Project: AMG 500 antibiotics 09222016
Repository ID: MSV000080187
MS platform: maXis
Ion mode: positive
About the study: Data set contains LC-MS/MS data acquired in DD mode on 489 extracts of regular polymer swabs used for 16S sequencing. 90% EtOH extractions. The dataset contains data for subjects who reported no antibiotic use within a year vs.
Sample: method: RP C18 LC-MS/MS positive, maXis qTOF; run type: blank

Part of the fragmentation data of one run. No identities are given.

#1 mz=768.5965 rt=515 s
768.6024 19
666.5303 10
638.4677 12
611.4714 22
610.4654 32
556.4257 8
555.4045 18
554.4037 100
480.3299 42
452.3378 9
442.2773 14
424.2631 24
368.2051 32
350.1959 53
312.1466 18
295.1405 13
294.1320 31
285.0955 9
266.1340 15
256.0762 10
238.0701 66
228.0829 10
210.0767 77
192.0652 21
182.0814 24
164.0708 55
136.0749 11
87.0422 8

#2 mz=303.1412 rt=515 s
303.1397 100
301.2500 15
301.1580 20
301.1237 44
267.1447 11
244.8846 11
224.8900 13
215.9801 13
133.1019 14

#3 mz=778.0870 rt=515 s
776.5398 59
775.5383 80
775.2433 18
736.0356 91
694.9882 29
693.9886 100
663.3976 32
605.4005 29
561.9798 17
449.9576 32
421.2524 15
394.7364 14
276.9766 17
267.0889 31
245.9394 15
243.9379 16
234.9659 16
231.1059 14
221.0840 40
215.1460 17
211.0995 16
203.0675 22
194.0882 14
193.0908 41
175.1334 18
167.0695 16
117.0917 31
108.0884 14

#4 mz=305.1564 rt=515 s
305.1587 100
303.2664 5
303.1418 60
303.1064 14
261.8907 5
259.1849 6
247.1037 8
199.1764 6
188.9224 5
187.0915 4
108.0857 11
85.1019 8

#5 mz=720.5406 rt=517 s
720.5414 100
718.6038 2
717.6172 3
661.5295 2
608.4191 8
566.4010 2
549.4001 2
548.3969 2
503.3901 3
498.2918 2
496.2919 10
454.2756 3
452.2962 2
439.2072 2
436.2715 8
390.2606 2
384.1848 2
326.1443 2
324.1510 5
324.1129 2
296.1514 3
280.1499 4
279.1473 3
278.1392 10
260.1228 2
234.1461 4
233.1413 3
177.0883 2

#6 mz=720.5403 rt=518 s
720.5441 100
717.6260 4
608.4199 4
607.3951 4
496.2920 14
495.2928 3
436.2659 6
410.2890 3
391.2618 6
390.2642 4
372.2537 3
344.2613 4
340.1750 3
324.1417 16
311.2991 3
280.1560 5
278.1386 15
260.1270 5
251.0967 3
242.1188 4
234.1458 5
214.1206 4
197.0918 3
188.1434 4
188.1082 4
159.1056 3
135.1145 4
120.0831 4

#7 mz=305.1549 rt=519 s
305.1581 100
303.2638 10
303.1406 46
303.0867 4
287.1674 7
266.1632 7
245.1500 3
202.9972 7
200.1692 11
199.1705 7
175.0045 5
150.9467 4

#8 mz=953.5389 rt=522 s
841.4158 7
786.3605 6
785.3578 6
732.4152 12
731.4132 36
730.2979 10
729.2919 22
677.3644 5
676.3574 21
675.3536 41
621.2973 4
620.2903 16
619.2864 37
564.2324 19
563.2275 70
513.2466 4
471.2390 9
415.1748 12
231.0998 4
206.1245 4
205.1219 16
164.1154 10
163.1114 100
159.0799 3
149.0592 16
147.0815 7
107.0492 27
83.0489 5

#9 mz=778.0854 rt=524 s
774.5918 9
736.0361 36
694.9948 15
694.3183 5
693.9919 100
561.9849 6
521.9567 5
520.3428 5
494.4902 19
450.9745 7
449.9662 8
429.9456 6
409.9350 5
318.9281 5
246.9160 8
244.1248 9
243.9367 8
231.9819 5
229.1494 5
212.9913 5
210.1243 6
205.1114 5
175.1361 5
161.1189 5
149.9471 6
137.1024 5
117.0912 14
99.0803 5

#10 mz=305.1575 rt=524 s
305.1556 100
303.1419 57
303.1109 18
247.2424 7
203.1731 6
199.1660 12
193.1235 4
166.0599 5
141.1171 3
138.0537 6
137.1264 4
87.0427 7
85.0988 8

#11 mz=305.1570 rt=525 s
305.1562 100
303.2745 5
303.1864 4
303.1392 28
303.1067 13
303.0793 5
261.1859 4
241.1789 7
199.1684 20
197.1950 9
173.0552 6
170.0984 9
165.0810 6
85.0992 7

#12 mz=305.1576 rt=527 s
305.1554 100
303.1404 37
303.0978 14
286.2414 2
285.1836 5
244.1691 4
204.1081 8
201.1676 6
199.1671 10
166.0904 4
150.9531 10
113.0588 5

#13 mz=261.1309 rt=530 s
261.1311 100
233.1501 4
156.0924 3
146.0563 6
113.0620 6
79.0478 5

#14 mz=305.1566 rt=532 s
305.1550 100
303.3077 4
303.1407 51
303.0718 3
287.1723 10
285.3019 10
193.0154 4
108.0789 7

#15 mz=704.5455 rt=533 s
704.5451 100
701.5034 2
664.0816 2
592.4191 2
574.4150 4
546.4003 2
463.2895 2
462.2837 14
434.2888 7
388.2828 2
351.1632 2
350.1583 5
332.1499 2
322.1641 15
304.1547 7
287.1500 2
286.1411 12
278.1397 2
276.1620 3
258.1494 4
245.1190 4
217.1208 3
191.1228 2
190.1239 13
189.1301 2
188.1080 4
176.1072 3
87.0450 3

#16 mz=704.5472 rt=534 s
704.5472 100
592.4214 5
579.9792 2
574.4119 5
546.4044 4
462.2845 11
435.2914 2
434.2857 11
351.1607 2
350.1608 9
323.1662 2
322.1639 24
304.1550 10
295.2242 2
288.1499 2
286.1423 15
276.1602 2
258.1482 3
246.1148 2
245.1192 8
235.1348 3
217.1227 4
190.1230 10
189.1233 2
188.1058 5
161.0821 2
149.0977 2
117.0893 2

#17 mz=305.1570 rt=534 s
305.1547 100
303.1432 42
247.2475 13
242.1577 7
166.0232 9
109.0634 3

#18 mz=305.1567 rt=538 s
305.1569 100
303.1401 36
303.0948 14
258.8909 4
204.1069 8
199.1647 12
199.1360 5
177.0883 5
85.1019 9

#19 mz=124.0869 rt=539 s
124.0864 100
123.9643 4
123.0881 11

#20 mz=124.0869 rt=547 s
124.0874 100
83.0619 2

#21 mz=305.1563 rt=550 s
305.1547 100
303.1995 5
303.1410 33
303.0646 4
241.0471 3
227.1891 4
199.1751 12
174.0963 4
155.0158 3
149.1311 3
145.0530 4
141.0887 4
107.0699 5

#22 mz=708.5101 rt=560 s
705.5843 4
705.4731 4
689.7114 5
688.6959 5
681.9837 4
665.4426 18
664.4562 41
663.4567 100
608.3850 5
607.3861 19
579.9761 13
551.3275 34
547.1477 4
496.2701 15
495.2656 62
453.8402 5
440.2121 6
439.2018 25
384.1370 6
383.1397 5
363.1841 5
336.2490 4
327.0774 18
292.2975 6
280.2979 4
252.0493 4
251.0484 8
174.9092 7

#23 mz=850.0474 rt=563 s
850.0436 9
809.0111 21
807.9993 100
735.5138 4
676.9659 4
675.9733 18
669.6454 4
655.9924 6
563.9785 4
523.9525 4
522.4150 4
431.9541 4
391.9347 7
340.9105 3
319.9353 10
299.9249 5
297.9305 6
282.8789 4
269.9467 4
250.9021 4
247.9445 4
247.0120 4
234.9531 4
233.9779 4
228.0399 4
212.9263 4
175.9864 9
171.0776 5

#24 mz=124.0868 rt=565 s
124.0867 100
83.0610 9

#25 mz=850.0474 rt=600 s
850.0489 9
809.0043 15
808.0042 100
675.9847 11
655.9750 3
563.9655 4
324.9282 3
317.9322 3
248.9163 6
247.9339 5
246.9200 9
245.9364 6
243.9417 8
99.0798 3

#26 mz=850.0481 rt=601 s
850.0405 11
808.9977 16
808.0012 100
805.5311 3
675.9835 8
655.9740 4
583.9765 5
563.9496 3
543.9618 7
411.9430 4
339.9482 4
319.9309 8
246.9189 5
245.9372 18
227.9262 3
184.9728 4
117.0917 4

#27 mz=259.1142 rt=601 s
259.1132 100
230.0997 5
211.8642 14
198.1255 15

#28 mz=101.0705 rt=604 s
101.0709 100
90.9473 6
82.0660 8

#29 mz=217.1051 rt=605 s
217.1074 100
215.0856 5
185.0856 6
149.0719 9
132.0840 6
130.1294 8
111.0697 6

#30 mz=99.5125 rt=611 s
98.0079 29
97.0965 20
97.0579 36
97.0105 100
96.0099 37
92.9474 23
86.9995 27
77.9996 27

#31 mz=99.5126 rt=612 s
98.0076 17
97.0095 100
96.0086 6
89.0004 3
88.0050 14
87.0043 11
78.9982 4

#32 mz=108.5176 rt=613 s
107.0127 11
106.0143 83
103.9530 4
98.9527 4
98.0126 34
97.9462 5
97.0094 100
96.0108 10
95.0126 4
94.0148 4
90.9488 5
87.9965 3
87.0002 4
86.0057 4
78.9991 6
78.9311 4
74.9349 7

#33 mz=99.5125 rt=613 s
98.0080 12
97.0097 100
92.9498 3
88.0047 23
74.9370 3

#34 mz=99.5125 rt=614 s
98.0076 13
97.0097 100
96.0100 4
92.9481 4
89.0021 3
88.0046 23
87.0051 3

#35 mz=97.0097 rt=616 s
97.0110 100
94.0098 25
87.0032 22
86.0093 27

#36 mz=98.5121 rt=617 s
97.0099 55
96.0092 100
95.0117 10
88.0232 5
88.0032 12
87.0043 73

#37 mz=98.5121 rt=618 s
97.0089 33
96.0094 100
95.0131 6
90.9465 4
88.0236 6
88.0044 10
87.0049 92
86.0084 3
77.9971 3

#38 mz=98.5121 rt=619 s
97.0096 17
96.0095 100
95.0123 4
90.9481 6
88.0209 4
87.0042 55

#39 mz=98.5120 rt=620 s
97.0120 7
96.0095 100
95.0126 4
90.9475 3
88.0244 11
87.0043 56
86.0063 6
77.9990 5

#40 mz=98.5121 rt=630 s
96.0089 100
95.0109 10
90.9488 21
87.0049 58
86.0080 6
78.0011 9

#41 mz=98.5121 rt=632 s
96.0091 100
90.9494 8
87.0043 77
77.9980 5

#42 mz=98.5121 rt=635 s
96.0096 100
95.0124 4
87.0044 52
86.0080 4
77.9990 7

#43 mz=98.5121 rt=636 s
96.0092 100
95.0111 6
90.9477 9
88.0236 4
87.0045 81
86.0074 8
79.0203 5

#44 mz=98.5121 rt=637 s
97.0088 5
96.0095 100
95.0126 5
90.9478 8
90.8857 4
87.0052 80
78.0004 12

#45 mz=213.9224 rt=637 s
213.9218 100
211.1126 11
205.9484 9
204.9419 20
203.9369 46
201.9147 9
196.1278 11
195.9398 9
195.0969 9
193.9033 11
190.9964 8
183.8910 13
179.1453 12
169.9300 36
168.9285 20
163.0087 18
162.0075 44
150.9520 10
149.9395 30
144.0189 10
143.9944 25
132.9552 10
132.9295 12
129.0575 12
125.9886 13
119.0047 18
112.9643 9
84.9592 48

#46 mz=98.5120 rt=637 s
97.0117 6
96.0089 100
90.9484 9
87.0045 71
86.0063 5

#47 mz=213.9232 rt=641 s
206.9424 20
204.9429 24
203.9409 69
201.9246 30
195.9107 30
193.9322 46
189.9960 31
186.9572 24
186.9327 46
183.9209 60
182.9756 30
174.9620 38
169.9293 73
162.0078 100
149.9395 31
143.9959 83
135.9429 43
131.9756 38
131.9291 40
129.9850 23
115.9426 46
114.9724 35
90.0481 50
84.9602 42
84.9478 46

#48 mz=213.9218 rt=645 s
213.9225 100
205.9475 17
204.9450 18
203.9387 29
188.1136 44
186.9366 25
185.9309 25
185.0275 27
183.9121 37
177.1113 16
172.9601 22
170.9806 24
169.9340 94
165.9101 22
162.0103 23
161.9202 19
160.9732 20
149.9405 76
145.9877 22
143.9910 46
141.9844 20
128.9867 25
120.9799 18
109.0696 32
108.0904 22
102.9694 23
85.1030 19
84.9598 87

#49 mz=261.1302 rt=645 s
261.1308 100
259.1063 14
247.9121 4
245.8881 3
243.9073 13
239.1197 14
239.0399 6
237.9461 11
226.8942 5
225.9058 10
213.9928 8
206.8707 8
192.9995 10
187.8846 10
179.9079 7
159.9657 11
141.9605 13
116.9700 11
113.0658 11

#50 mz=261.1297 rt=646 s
261.1310 100
259.1119 7
255.9146 20
254.9259 4
251.9153 10
238.8431 9
226.8954 6
221.9757 7
219.9490 5
209.9711 8
206.9398 6
205.0594 6
188.9536 5
178.9486 6
174.9714 6
168.0257 7
153.9590 7
121.1027 6
113.9633 8
95.0469 5

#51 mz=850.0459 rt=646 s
850.0464 12
809.0061 10
808.3968 4
808.0015 100
693.9829 3
675.9817 20
655.9851 3
583.9698 7
563.9618 3
543.9573 8
532.5341 5
523.9548 4
504.8679 3
501.0126 4
469.9712 3
457.9322 4
411.9397 4
319.9276 5
288.0014 5
268.9257 3
258.9403 3
246.9171 7
245.9361 11
243.9422 7
241.9396 5
182.9760 5
165.9502 3
139.9897 4
